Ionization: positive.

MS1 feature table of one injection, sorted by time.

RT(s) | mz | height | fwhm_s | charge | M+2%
5 | 273.955 | 1.5e4 | 7 | - | -
8 | 218.151 | 2.0e4 | 7 | 1 | -
9 | 279.092 | 9.3e3 | 9 | - | -
9 | 220.020 | 6.8e3 | 4 | - | -
11 | 272.933 | 6.2e3 | 7 | - | -
12 | 218.148 | 1.9e4 | 6 | - | -
12 | 273.951 | 1.5e4 | 3 | - | -
15 | 177.951 | 8.1e3 | 6 | - | -
16 | 232.924 | 7.1e3 | 3 | - | -
16 | 295.117 | 1.8e4 | 2 | - | -
16 | 297.115 | 1.1e4 | 2 | - | -
16 | 259.140 | 8.2e3 | 2 | - | -
16 | 265.143 | 2.6e4 | 2 | - | -
16 | 204.223 | 1.6e4 | 2 | - | -
16 | 305.148 | 9.4e3 | 3 | - | -
17 | 267.143 | 8.4e3 | 3 | - | -
17 | 112.109 | 3.5e4 | 3 | 1 | -
17 | 146.163 | 2.7e4 | 2 | - | -
17 | 263.659 | 5.7e3 | 2 | - | -
18 | 215.221 | 1.2e4 | 2 | - | -
18 | 274.961 | 7.0e3 | 3 | - | -
18 | 187.055 | 2.5e4 | 2 | - | -
18 | 126.995 | 8.9e3 | 2 | - | -
18 | 323.091 | 8.8e3 | 2 | - | -
18 | 145.006 | 8.1e3 | 1 | - | -
18 | 168.564 | 7.9e3 | 2 | - | -
18 | 168.022 | 6.8e3 | 2 | - | -
18 | 245.231 | 6.7e3 | 2 | - | -
18 | 112.005 | 3.6e4 | 2 | - | -
18 | 111.008 | 3.5e4 | 2 | - | -
18 | 341.191 | 2.9e4 | 2 | - | -
18 | 82.012 | 2.8e4 | 2 | - | -
18 | 151.033 | 2.7e4 | 2 | 1 | 15
18 | 257.975 | 2.4e4 | 2 | - | -
18 | 239.966 | 2.2e4 | 2 | 1 | -
18 | 198.938 | 2.1e4 | 2 | - | -
18 | 204.132 | 1.9e4 | 2 | - | -
18 | 146.028 | 1.5e4 | 2 | - | -
18 | 182.087 | 1.3e4 | 2 | 2 | -
18 | 178.119 | 1.1e4 | 1 | 2 | -
18 | 213.096 | 1.1e4 | 2 | - | -
18 | 262.007 | 1.0e4 | 1 | - | -
18 | 195.086 | 9.8e3 | 2 | - | -
18 | 210.595 | 7.6e3 | 2 | - | -
18 | 244.162 | 7.1e3 | 2 | - | -
18 | 300.074 | 7.0e3 | 1 | - | -
18 | 324.166 | 7.0e3 | 1 | - | -
18 | 186.632 | 5.9e3 | 2 | - | -
19 | 215.089 | 1.9e4 | 4 | - | -
19 | 398.214 | 1.3e4 | 2 | - | -
19 | 372.259 | 9.0e3 | 1 | - | -
19 | 84.078 | 3.8e4 | 1 | - | -
19 | 262.140 | 1.2e4 | 3 | - | -
19 | 442.178 | 1.2e4 | 1 | - | -
19 | 458.153 | 1.1e4 | 1 | - | -
19 | 385.157 | 8.0e3 | 1 | - | -
19 | 404.993 | 4.3e4 | 1 | - | -
19 | 427.150 | 3.0e4 | 1 | - | -
19 | 420.969 | 2.4e4 | 1 | - | -
19 | 169.093 | 2.1e4 | 1 | - | -
19 | 321.030 | 1.4e4 | 1 | - | -
19 | 373.044 | 1.1e4 | 1 | - | -
19 | 401.134 | 8.5e3 | 2 | - | -
19 | 188.172 | 5.8e3 | 2 | - | -
20 | 327.052 | 4.7e4 | 1 | - | -
20 | 443.127 | 4.4e4 | 1 | - | -
20 | 200.039 | 3.4e4 | 2 | - | -
20 | 304.893 | 3.4e4 | 2 | - | -
20 | 320.869 | 3.2e4 | 1 | - | -
20 | 494.975 | 3.0e4 | 2 | 1 | 14
20 | 291.010 | 1.8e4 | 1 | - | -
20 | 630.948 | 1.5e4 | 1 | - | -
20 | 209.046 | 1.5e4 | 1 | - | -
20 | 360.998 | 1.4e4 | 2 | - | -
20 | 663.063 | 1.3e4 | 1 | - | -
20 | 426.987 | 1.2e4 | 1 | - | -
20 | 178.056 | 1.2e4 | 2 | - | -
20 | 440.870 | 1.1e4 | 1 | - | -
20 | 456.843 | 1.0e4 | 1 | - | -
20 | 556.946 | 9.9e3 | 1 | - | -
20 | 614.979 | 9.9e3 | 1 | - | -
20 | 524.834 | 7.8e3 | 1 | - | -
20 | 189.157 | 7.7e3 | 1 | - | -
20 | 376.969 | 7.6e3 | 2 | - | -
20 | 436.944 | 6.2e3 | 1 | - | -
20 | 322.866 | 6.1e3 | 1 | - | -
20 | 578.937 | 4.2e4 | 1 | - | -
20 | 546.826 | 4.2e4 | 1 | - | -
20 | 446.889 | 3.9e4 | 1 | - | -
20 | 378.900 | 3.7e4 | 1 | - | -
20 | 614.811 | 3.3e4 | 1 | - | -
20 | 530.851 | 3.3e4 | 1 | - | -
20 | 426.824 | 2.9e4 | 1 | - | -
20 | 342.860 | 2.6e4 | 1 | - | -
20 | 510.950 | 2.5e4 | 1 | - | -
20 | 226.948 | 2.5e4 | 1 | - | -
20 | 682.803 | 2.5e4 | 1 | - | -
20 | 630.788 | 2.5e4 | 1 | - | -
20 | 326.885 | 2.3e4 | 1 | - | -
20 | 698.773 | 2.0e4 | 1 | - | -
20 | 750.788 | 1.9e4 | 1 | - | -
20 | 594.911 | 1.9e4 | 1 | - | -
20 | 124.920 | 1.7e4 | 1 | - | -
20 | 106.948 | 1.6e4 | 1 | - | -
20 | 496.808 | 1.6e4 | 1 | - | -
20 | 666.827 | 1.5e4 | 1 | - | -
20 | 834.749 | 1.5e4 | 1 | - | -
20 | 412.846 | 1.4e4 | 1 | - | -
20 | 818.774 | 1.3e4 | 1 | - | -
20 | 734.818 | 1.3e4 | 1 | - | -
20 | 646.925 | 1.2e4 | 1 | - | -
20 | 582.864 | 1.1e4 | 1 | - | -
20 | 396.873 | 1.0e4 | 1 | - | -
20 | 571.930 | 8.1e3 | 2 | - | -
20 | 310.911 | 7.8e3 | 1 | - | -
20 | 662.896 | 6.9e3 | 1 | - | -
20 | 442.960 | 6.6e3 | 1 | - | -
20 | 219.080 | 3.7e4 | 2 | - | -
20 | 387.004 | 1.9e4 | 2 | - | -
20 | 371.027 | 1.5e4 | 2 | - | -
20 | 197.099 | 1.0e4 | 2 | - | -
20 | 179.088 | 7.6e3 | 2 | - | -
21 | 192.997 | 1.7e4 | 1 | - | -
21 | 165.984 | 1.3e4 | 1 | - | -
21 | 196.876 | 2.2e4 | 1 | - | -
21 | 180.901 | 1.7e4 | 2 | - | -
21 | 297.065 | 1.6e4 | 1 | - | -
21 | 177.022 | 8.2e3 | 2 | - | -
21 | 164.927 | 7.2e3 | 2 | - | -
21 | 110.069 | 4.5e4 | 1 | - | -
21 | 158.090 | 3.2e4 | 1 | - | -
21 | 162.953 | 1.1e4 | 1 | - | -
21 | 169.056 | 8.5e3 | 1 | - | -
21 | 189.132 | 8.4e3 | 1 | - | -
21 | 349.208 | 8.3e3 | 2 | - | -
21 | 341.987 | 6.3e3 | 2 | - | -
21 | 385.029 | 6.3e3 | 1 | - | -
21 | 137.069 | 6.2e3 | 2 | - | -
21 | 371.132 | 6.0e3 | 2 | - | -
21 | 151.045 | 5.9e3 | 2 | - | -
22 | 291.129 | 3.3e4 | 1 | - | -
22 | 333.175 | 2.8e4 | 2 | 1 | -
22 | 320.974 | 1.3e4 | 2 | - | -
22 | 124.997 | 1.1e4 | 1 | - | -
22 | 169.983 | 1.1e4 | 1 | - | -
22 | 241.029 | 1.1e4 | 2 | - | -
22 | 315.151 | 1.1e4 | 2 | - | -
22 | 326.013 | 1.0e4 | 1 | - | -
22 | 304.998 | 9.7e3 | 2 | - | -
22 | 185.957 | 8.2e3 | 2 | - | -
22 | 353.051 | 7.8e3 | 1 | - | -
22 | 503.245 | 6.8e3 | 1 | - | -
22 | 304.162 | 6.5e3 | 2 | - | -
22 | 148.058 | 4.2e4 | 2 | - | -
22 | 283.017 | 3.5e4 | 2 | - | -
22 | 159.074 | 2.5e4 | 2 | - | -
22 | 84.042 | 1.8e4 | 1 | - | -
22 | 298.991 | 1.4e4 | 2 | - | -
22 | 253.007 | 1.2e4 | 2 | - | -
22 | 126.020 | 6.4e3 | 1 | - | -
22 | 219.047 | 3.6e4 | 2 | - | -
22 | 430.229 | 2.2e4 | 2 | 1 | -
22 | 316.995 | 1.3e4 | 3 | - | -
22 | 261.038 | 7.1e3 | 1 | - | -
22 | 114.063 | 1.9e4 | 2 | - | -
22 | 112.997 | 1.8e4 | 2 | - | -
22 | 129.063 | 1.6e4 | 2 | - | -
22 | 292.103 | 1.5e4 | 2 | - | -
22 | 414.969 | 8.2e3 | 3 | - | -
22 | 310.110 | 6.3e3 | 3 | - | -
23 | 449.076 | 3.4e4 | 2 | - | -
23 | 465.051 | 3.2e4 | 1 | 1 | 18
23 | 146.115 | 2.8e4 | 2 | - | -
23 | 287.242 | 2.5e4 | 1 | - | -
23 | 332.094 | 1.8e4 | 2 | - | -
23 | 274.090 | 1.3e4 | 2 | - | -
23 | 487.028 | 7.9e3 | 2 | - | -
23 | 279.092 | 6.9e3 | 2 | - | -
23 | 298.052 | 1.2e4 | 2 | - | -
23 | 244.078 | 8.9e3 | 2 | - | -
23 | 527.159 | 7.6e3 | 3 | - | -
23 | 689.214 | 3.3e4 | 2 | 1 | 7
23 | 705.187 | 2.0e4 | 2 | 1 | -
23 | 382.205 | 1.7e4 | 2 | - | -
23 | 345.214 | 1.3e4 | 2 | - | -
23 | 851.262 | 1.2e4 | 2 | 1 | 11
23 | 403.082 | 1.1e4 | 2 | - | -
23 | 247.041 | 1.0e4 | 3 | - | -
23 | 228.978 | 8.7e3 | 2 | - | -
23 | 343.202 | 6.6e3 | 1 | - | -
23 | 867.239 | 6.4e3 | 1 | - | -
23 | 329.194 | 6.3e3 | 2 | - | -
23 | 215.617 | 6.0e3 | 3 | - | -
24 | 112.048 | 4.7e4 | 2 | - | -
24 | 259.134 | 4.2e4 | 2 | 2 | -
24 | 348.069 | 3.2e4 | 2 | - | -
24 | 277.100 | 2.4e4 | 2 | - | -
24 | 324.057 | 2.1e4 | 2 | 1 | -
24 | 383.202 | 2.1e4 | 1 | - | -
24 | 495.232 | 2.0e4 | 2 | 1 | -
